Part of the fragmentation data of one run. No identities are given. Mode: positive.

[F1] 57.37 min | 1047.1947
(1030.0151, 4), (1029.1183, 5),
(1012.0491, 31), (996.1014, 100),
(991.7754, 22), (990.7341, 14),
(908.1982, 5), (740.7761, 4)

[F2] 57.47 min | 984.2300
(967.7171, 39), (966.8159, 70),
(966.0933, 63), (949.2729, 41),
(924.7637, 33), (859.1883, 21),
(822.6354, 36), (774.8590, 23),
(768.7156, 46), (767.9047, 22),
(743.6474, 25), (686.4489, 50),
(537.6083, 34), (462.2838, 25),
(450.0013, 21), (448.1032, 34),
(424.2571, 25), (390.0869, 59),
(387.9372, 100), (386.0462, 21),
(330.9417, 28), (328.9833, 31)

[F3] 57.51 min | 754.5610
(736.6827, 34), (735.6652, 9),
(711.5654, 33), (695.5976, 9),
(613.6503, 21), (391.3456, 35),
(390.3623, 50), (389.3565, 26),
(366.2953, 47), (365.3195, 100),
(364.3196, 81), (267.3080, 4),
(266.2841, 3)

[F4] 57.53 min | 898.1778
(881.7310, 6), (880.9911, 100),
(879.5986, 9), (865.2153, 4),
(863.0211, 4), (849.2197, 9),
(838.5797, 11), (837.5663, 5),
(791.1143, 36), (790.2716, 13),
(789.0862, 8), (775.1031, 18),
(774.2164, 6), (773.3506, 4)

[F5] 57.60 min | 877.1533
(859.7192, 38), (858.9289, 55),
(845.2837, 27), (819.7815, 17),
(818.7418, 14), (817.6238, 48),
(816.5793, 22), (792.7077, 31),
(789.8883, 20), (788.7384, 42),
(787.0717, 69), (776.6788, 12),
(775.5991, 16), (771.0636, 100),
(757.0916, 19), (693.3742, 12),
(691.8263, 31), (690.5980, 19),
(592.1912, 15), (537.6302, 13),
(535.0905, 18), (340.3380, 41)

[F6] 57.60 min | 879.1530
(797.5055, 12), (796.5193, 8),
(790.8795, 9), (708.6531, 5),
(705.5970, 6), (650.3033, 5),
(614.5160, 9), (476.8990, 5),
(427.2169, 6), (407.4899, 4),
(372.1140, 5), (306.8234, 5),
(290.2945, 5), (287.3298, 5),
(269.9893, 4), (267.7739, 6),
(260.1243, 4), (228.7804, 4),
(184.0726, 100), (146.9812, 12)

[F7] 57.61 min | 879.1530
(871.3940, 4), (862.6790, 7),
(861.8243, 17), (860.9304, 16),
(847.1954, 9), (820.7461, 23),
(819.6702, 43), (818.5883, 15),
(797.6295, 71), (796.7125, 100),
(794.7460, 6), (791.8475, 6),
(790.9872, 9), (789.1512, 13),
(773.1898, 30), (772.2100, 5),
(771.2118, 7), (757.4169, 7),
(709.3926, 5), (685.0688, 7),
(605.6255, 6), (184.1590, 8)

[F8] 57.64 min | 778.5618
(760.6252, 40), (759.6722, 12),
(734.5585, 5), (637.5785, 4),
(394.2906, 44), (393.3106, 100),
(392.3225, 77), (390.2824, 79),
(389.3049, 29), (387.2711, 21),
(386.2790, 36), (385.2662, 20),
(294.3008, 3), (183.9812, 4)

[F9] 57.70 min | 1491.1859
(1433.1227, 3), (929.7021, 9),
(760.6760, 16), (748.5909, 4),
(747.5789, 9), (746.6722, 100),
(745.9955, 12)

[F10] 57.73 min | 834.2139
(651.5294, 14), (629.5475, 5),
(429.0877, 7), (371.0995, 4),
(359.0271, 12), (355.0685, 100),
(341.0167, 30), (299.0605, 22),
(285.0087, 23), (281.0500, 47),
(266.9982, 22), (225.0420, 10),
(223.0629, 28), (207.0316, 7),
(184.0727, 20), (149.0445, 6),
(146.9814, 11)

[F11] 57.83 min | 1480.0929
(1421.2485, 11), (1333.8766, 34),
(968.7991, 9), (943.7888, 12),
(930.7605, 7), (917.6971, 13),
(778.6724, 11), (777.6449, 9),
(776.6983, 12), (775.8527, 7),
(774.6707, 16), (761.6486, 20),
(760.5763, 77), (748.7255, 20),
(747.8047, 20), (746.7527, 92),
(745.8073, 11), (734.6560, 52),
(733.6903, 11), (732.5153, 8),
(720.7318, 100), (696.3495, 7)

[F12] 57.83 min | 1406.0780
(1175.0719, 3), (894.7409, 3),
(879.4287, 4), (655.2146, 3),
(562.5319, 5), (365.2642, 10),
(364.2604, 18), (346.0226, 3),
(341.2933, 12), (340.2917, 62),
(339.2882, 100), (279.2685, 7),
(267.2895, 3), (266.2804, 7),
(265.2492, 6), (247.2468, 3),
(149.1326, 4), (135.1164, 5),
(121.1007, 4), (97.1002, 4),
(97.0640, 4), (95.0845, 8)

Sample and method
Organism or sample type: Homo sapiens
MS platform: LTQ Orbitrap Velos
Treatment: MERS-CoV delta4b mutant infection
Time: 7 hours
Material: Calu-3 2B4 cells
Method: lipidomics, positive mode
Study: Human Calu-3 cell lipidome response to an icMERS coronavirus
